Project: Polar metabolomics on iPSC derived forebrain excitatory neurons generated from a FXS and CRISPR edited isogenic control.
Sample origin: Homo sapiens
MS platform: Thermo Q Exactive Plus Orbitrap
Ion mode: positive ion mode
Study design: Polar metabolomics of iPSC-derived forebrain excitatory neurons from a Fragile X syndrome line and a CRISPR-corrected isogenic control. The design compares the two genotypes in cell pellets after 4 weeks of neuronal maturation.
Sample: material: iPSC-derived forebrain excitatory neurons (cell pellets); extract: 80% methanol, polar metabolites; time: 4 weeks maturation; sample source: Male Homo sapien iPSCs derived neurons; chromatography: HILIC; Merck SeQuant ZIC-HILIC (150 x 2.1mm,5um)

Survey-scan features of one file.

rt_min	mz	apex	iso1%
9.74	184.066	7.3e4	-
9.74	147.092	3.4e4	-
9.74	148.087	3.3e4	-
9.74	185.092	2.8e4	-
9.74	143.023	2.6e4	-
9.74	212.165	2.6e4	-
9.74	188.107	2.6e4	-
9.74	176.092	2.2e4	-
9.77	379.936	1.3e5	-
9.77	212.085	7.5e4	-
9.77	308.091	6.9e4	-
9.77	400.976	3.8e4	-
9.77	258.110	3.2e4	-
9.77	238.180	2.6e4	-
9.77	332.185	2.4e4	-
9.77	147.055	2.1e4	-
9.77	192.033	1.9e4	-
9.77	228.171	1.8e4	-
9.79	114.092	4.5e5	-
9.79	459.902	3.7e5	8
9.79	335.073	1.2e5	-
9.79	296.097	5.4e4	-
9.79	162.076	3.7e4	-
9.79	205.004	3.4e4	-
9.79	104.037	3.1e4	-
9.79	236.128	2.7e4	-
9.79	237.954	2.6e4	-
9.79	415.885	1.9e4	-
9.79	209.154	1.8e4	-
9.81	481.884	1.6e5	-
9.81	134.045	1.0e5	-
9.81	121.076	6.1e4	-
9.81	599.835	4.4e4	-
9.81	167.082	3.7e4	-
9.81	196.961	2.9e4	-
9.81	212.109	2.8e4	-
9.84	120.066	3.1e5	-
9.84	98.985	2.7e5	-
9.84	519.869	3.8e4	-
9.84	112.040	3.5e4	-
